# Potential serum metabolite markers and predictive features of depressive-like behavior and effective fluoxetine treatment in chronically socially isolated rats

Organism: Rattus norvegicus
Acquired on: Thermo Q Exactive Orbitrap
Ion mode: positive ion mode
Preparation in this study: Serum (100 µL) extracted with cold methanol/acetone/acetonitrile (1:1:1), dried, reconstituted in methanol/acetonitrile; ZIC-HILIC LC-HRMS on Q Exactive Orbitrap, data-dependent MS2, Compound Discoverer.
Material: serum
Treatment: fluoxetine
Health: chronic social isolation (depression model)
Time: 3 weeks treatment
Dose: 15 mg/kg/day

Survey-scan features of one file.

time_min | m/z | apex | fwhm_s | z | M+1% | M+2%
19.15 | 879.942 | 4.0e4 | 13 | - | - | -
19.15 | 165.010 | 2.4e4 | 216 | - | - | -
19.15 | 132.987 | 2.2e4 | 149 | - | - | -
19.15 | 164.930 | 2.1e4 | 139 | - | - | -
19.15 | 148.993 | 1.8e4 | 43 | - | - | -
19.15 | 238.027 | 1.7e4 | 43 | - | - | -
19.15 | 107.070 | 1.5e4 | 20 | - | - | -
19.32 | 132.102 | 8.2e5 | 20 | - | - | -
19.32 | 90.055 | 7.1e5 | 46 | - | - | -
19.32 | 128.062 | 1.7e4 | 36 | - | - | -
19.37 | 82.945 | 2.7e4 | 173 | - | - | -
19.43 | 880.190 | 1.9e4 | 23 | - | - | -
19.43 | 152.082 | 1.6e4 | 43 | - | - | -
19.48 | 84.081 | 8.5e5 | 20 | - | - | -
19.48 | 83.068 | 5.0e4 | 70 | - | - | -
19.54 | 144.982 | 7.1e5 | 30 | - | - | -
19.54 | 84.057 | 4.0e5 | 33 | - | - | -
19.54 | 123.091 | 3.4e4 | 79 | - | - | -
19.54 | 121.974 | 2.0e4 | 139 | - | - | -
19.54 | 136.112 | 1.6e4 | 36 | - | - | -
19.59 | 88.076 | 1.4e6 | 53 | - | - | -
19.59 | 131.129 | 1.0e5 | 16 | - | - | -
19.59 | 126.091 | 2.9e4 | 451 | - | - | -
19.59 | 166.122 | 2.1e4 | 302 | - | - | -
19.59 | 163.133 | 2.0e4 | 159 | - | - | -
19.70 | 95.057 | 2.8e4 | 20 | - | - | -
19.76 | 188.175 | 1.4e6 | 16 | 1 | 11 | -
19.76 | 102.055 | 2.7e5 | 245 | - | - | -
19.76 | 215.035 | 2.6e5 | 16 | - | - | -
19.76 | 60.045 | 2.4e5 | 20 | - | - | -
19.76 | 113.084 | 1.9e5 | 16 | - | - | -
19.76 | 217.033 | 1.2e5 | 16 | - | - | -
19.76 | 136.087 | 1.1e5 | 16 | - | - | -
19.76 | 174.008 | 3.8e4 | 13 | - | - | -
19.76 | 68.050 | 3.4e4 | 26 | - | - | -
19.76 | 85.076 | 2.2e4 | 422 | - | - | -
19.76 | 238.115 | 2.2e4 | 63 | - | - | -
19.76 | 133.063 | 2.0e4 | 126 | - | - | -
19.81 | 146.081 | 1.0e5 | 109 | - | - | -
19.81 | 150.091 | 2.5e4 | 405 | - | - | -
19.81 | 96.057 | 2.5e4 | 33 | - | - | -
19.87 | 132.102 | 7.8e5 | 23 | - | - | -
19.87 | 128.070 | 2.2e5 | 93 | - | - | -
19.92 | 144.982 | 8.0e5 | 17 | - | - | -
19.92 | 130.159 | 7.9e5 | 73 | - | - | -
19.92 | 74.060 | 4.3e5 | 53 | - | - | -
19.92 | 124.039 | 2.1e5 | 827 | 1 | 9 | -
19.92 | 103.123 | 1.2e5 | 17 | - | - | -
19.92 | 393.297 | 8.3e4 | 103 | - | - | -
19.92 | 83.069 | 6.5e4 | 33 | - | - | -
19.92 | 230.211 | 3.5e4 | 179 | - | - | -
19.92 | 204.123 | 3.0e4 | 73 | - | - | -
19.92 | 226.164 | 2.6e4 | 422 | - | - | -
19.92 | 294.938 | 2.6e4 | 176 | - | - | -
19.92 | 184.144 | 2.0e4 | 86 | - | - | -
19.92 | 149.023 | 1.9e4 | 93 | - | - | -
19.92 | 169.126 | 1.7e4 | 30 | - | - | -
19.92 | 153.091 | 1.7e4 | 428 | - | - | -
19.92 | 182.139 | 1.6e4 | 76 | - | - | -
19.98 | 60.056 | 3.1e5 | 299 | - | - | -
19.98 | 60.045 | 2.6e5 | 43 | - | - | -
19.98 | 159.149 | 1.5e5 | 17 | - | - | -
19.98 | 122.079 | 7.3e4 | 567 | - | - | -
19.98 | 136.076 | 5.5e4 | 653 | - | - | -
19.98 | 116.080 | 4.0e4 | 139 | - | - | -
19.98 | 99.092 | 1.7e4 | 99 | - | - | -
19.98 | 210.057 | 1.6e4 | 46 | - | - | -
20.03 | 122.547 | 2.2e5 | 13 | - | - | -
20.03 | 83.041 | 3.0e4 | 49 | - | - | -
20.09 | 83.058 | 3.2e5 | 36 | - | - | -
20.09 | 98.975 | 1.8e4 | 33 | - | - | -
20.14 | 139.018 | 1.3e6 | 37 | 1 | 5 | -
20.14 | 97.991 | 1.8e5 | 40 | - | - | -
20.14 | 140.001 | 1.8e5 | 40 | - | - | -
20.14 | 296.970 | 1.3e5 | 30 | - | - | -
20.14 | 174.160 | 1.3e5 | 20 | - | - | -
20.14 | 129.138 | 8.2e4 | 23 | - | - | -
20.14 | 186.007 | 7.7e4 | 40 | - | - | -
20.14 | 168.010 | 6.4e4 | 40 | - | - | -
20.14 | 167.020 | 6.2e4 | 30 | - | - | -
20.14 | 84.959 | 5.1e4 | 46 | - | - | -
20.14 | 310.986 | 4.8e4 | 20 | - | - | -
20.14 | 167.019 | 4.7e4 | 27 | - | - | -
20.14 | 212.032 | 4.0e4 | 40 | - | - | -
20.14 | 123.049 | 3.8e4 | 30 | - | - | -
20.14 | 299.970 | 3.5e4 | 40 | - | - | -
20.14 | 241.049 | 3.4e4 | 37 | - | - | -
20.14 | 312.942 | 3.4e4 | 43 | - | - | -
20.14 | 102.535 | 3.1e4 | 37 | - | - | -
20.14 | 81.520 | 3.1e4 | 30 | - | - | -
20.14 | 143.011 | 3.1e4 | 43 | - | - | -
20.14 | 326.930 | 2.9e4 | 30 | - | - | -
20.14 | 170.117 | 2.6e4 | 43 | - | - | -
20.14 | 122.060 | 2.5e4 | 66 | - | - | -
20.14 | 370.956 | 2.4e4 | 46 | - | - | -
20.14 | 181.039 | 2.0e4 | 37 | - | - | -
20.14 | 269.959 | 1.9e4 | 30 | - | - | -
20.14 | 74.024 | 1.8e4 | 112 | - | - | -
20.20 | 84.081 | 9.4e5 | 76 | - | - | -
20.20 | 90.055 | 6.0e5 | 56 | - | - | -
20.20 | 84.057 | 3.9e5 | 86 | - | - | -
20.20 | 122.547 | 3.4e5 | 20 | - | - | -
20.20 | 102.034 | 2.8e5 | 30 | - | - | -
20.20 | 222.055 | 2.1e5 | 43 | 1 | 11 | -
20.20 | 180.044 | 2.0e5 | 37 | - | - | -
20.20 | 227.033 | 1.5e5 | 40 | - | - | -
20.20 | 255.943 | 5.5e4 | 27 | - | - | -
20.20 | 340.996 | 5.2e4 | 33 | - | - | -
20.20 | 209.138 | 4.4e4 | 784 | - | - | -
20.20 | 142.097 | 4.0e4 | 17 | - | - | -
20.20 | 143.997 | 4.0e4 | 40 | - | - | -
20.20 | 200.023 | 3.5e4 | 53 | - | - | -
20.20 | 157.133 | 2.8e4 | 23 | - | - | -
20.20 | 323.931 | 2.6e4 | 37 | - | - | -
20.20 | 227.045 | 2.4e4 | 46 | - | - | -
20.20 | 175.002 | 2.1e4 | 20 | - | - | -
20.20 | 304.175 | 1.9e4 | 328 | - | - | -
20.20 | 165.096 | 1.8e4 | 106 | - | - | -
20.20 | 199.039 | 1.7e4 | 46 | - | - | -
20.20 | 221.092 | 1.5e4 | 113 | - | - | -
20.25 | 144.982 | 8.1e5 | 73 | - | - | -
20.25 | 125.986 | 6.1e5 | 27 | 1 | 4 | -
20.25 | 114.066 | 3.4e5 | 279 | - | - | -
20.25 | 61.029 | 2.0e5 | 76 | - | - | -
20.25 | 171.005 | 1.8e5 | 40 | - | - | -
20.25 | 193.973 | 1.5e5 | 46 | - | - | -
20.25 | 160.181 | 1.0e5 | 362 | - | - | -
20.25 | 213.018 | 1.0e5 | 40 | - | - | -
20.25 | 186.018 | 9.8e4 | 53 | - | - | -
20.25 | 110.060 | 9.4e4 | 435 | - | - | -
20.25 | 185.023 | 7.9e4 | 43 | - | - | -
20.25 | 220.934 | 5.9e4 | 60 | - | - | -
20.25 | 167.005 | 5.8e4 | 40 | - | - | -
20.25 | 225.029 | 4.4e4 | 40 | - | - | -
20.25 | 264.960 | 4.3e4 | 56 | - | - | -
20.25 | 154.005 | 3.2e4 | 30 | - | - | -
20.25 | 184.003 | 3.2e4 | 53 | - | - | -
20.25 | 202.122 | 2.7e4 | 182 | - | - | -
20.25 | 167.003 | 2.5e4 | 33 | - | - | -
20.25 | 112.112 | 2.4e4 | 186 | - | - | -
20.25 | 138.066 | 2.2e4 | 229 | - | - | -
20.25 | 200.034 | 2.1e4 | 46 | - | - | -
20.25 | 172.133 | 2.1e4 | 388 | - | - | -
20.25 | 234.950 | 2.0e4 | 40 | - | - | -
20.25 | 167.106 | 2.0e4 | 378 | - | - | -
20.25 | 210.133 | 1.9e4 | 335 | - | - | -
20.25 | 209.036 | 1.9e4 | 30 | - | - | -
20.25 | 238.082 | 1.8e4 | 76 | - | - | -
20.25 | 246.133 | 1.6e4 | 106 | - | - | -
20.25 | 89.042 | 1.6e4 | 20 | - | - | -
20.25 | 129.979 | 1.6e4 | 33 | - | - | -
20.31 | 83.058 | 3.1e5 | 27 | - | - | -
20.31 | 72.081 | 2.9e5 | 30 | 1 | 5 | -
20.31 | 131.162 | 8.3e4 | 733 | - | - | -
20.31 | 180.065 | 2.6e4 | 292 | - | - | -
20.31 | 249.155 | 2.6e4 | 13 | - | - | -
20.31 | 134.071 | 2.1e4 | 409 | - | - | -
20.31 | 166.107 | 1.9e4 | 149 | - | - | -
20.31 | 237.999 | 1.8e4 | 50 | - | - | -
20.37 | 103.123 | 3.9e5 | 17 | - | - | -
20.37 | 195.087 | 2.7e4 | 179 | - | - | -
20.37 | 238.027 | 2.1e4 | 43 | - | - | -
20.42 | 256.175 | 2.4e4 | 229 | - | - | -
20.42 | 208.133 | 2.3e4 | 205 | - | - | -
20.48 | 189.073 | 7.0e4 | 86 | - | - | -
20.53 | 163.031 | 3.2e4 | 116 | - | - | -
20.53 | 174.082 | 2.4e4 | 109 | - | - | -
20.70 | 151.080 | 1.8e4 | 106 | - | - | -
20.75 | 83.058 | 4.0e5 | 23 | - | - | -
20.75 | 332.947 | 2.6e4 | 76 | - | - | -
20.75 | 269.210 | 2.5e4 | 249 | - | - | -
20.75 | 406.328 | 1.6e4 | 83 | - | - | -
20.81 | 104.107 | 1.3e6 | 16 | - | - | -
20.81 | 130.159 | 7.9e5 | 33 | - | - | -
20.81 | 74.060 | 4.0e5 | 36 | - | - | -
20.81 | 60.045 | 2.8e5 | 40 | - | - | -
20.81 | 141.113 | 2.6e5 | 43 | - | - | -
20.81 | 96.044 | 2.4e5 | 548 | 1 | 8 | -
20.81 | 274.139 | 3.9e4 | 20 | - | - | -
20.81 | 188.175 | 2.9e4 | 20 | - | - | -
20.81 | 165.112 | 2.5e4 | 189 | - | - | -
20.81 | 112.039 | 1.9e4 | 245 | - | - | -
20.81 | 128.062 | 1.8e4 | 63 | - | - | -
20.81 | 259.090 | 1.7e4 | 46 | - | - | -
20.81 | 189.080 | 1.7e4 | 46 | - | - | -
20.81 | 121.101 | 1.7e4 | 126 | - | - | -
20.81 | 210.057 | 1.6e4 | 113 | - | - | -
20.81 | 155.993 | 1.6e4 | 46 | - | - | -
20.86 | 123.091 | 2.4e4 | 26 | - | - | -
20.86 | 132.081 | 2.3e4 | 245 | - | - | -
20.86 | 394.300 | 1.9e4 | 90 | - | - | -
20.92 | 84.081 | 9.2e5 | 20 | - | - | -
20.92 | 83.081 | 3.7e4 | 172 | - | - | -
20.92 | 288.921 | 2.4e4 | 136 | - | - | -
20.92 | 238.115 | 1.8e4 | 36 | - | - | -
20.92 | 96.057 | 1.6e4 | 53 | - | - | -
20.97 | 230.175 | 1.5e4 | 30 | - | - | -
20.97 | 89.043 | 1.5e4 | 46 | - | - | -
21.03 | 218.161 | 3.4e4 | 13 | - | - | -
21.03 | 874.945 | 1.8e4 | 17 | - | - | -
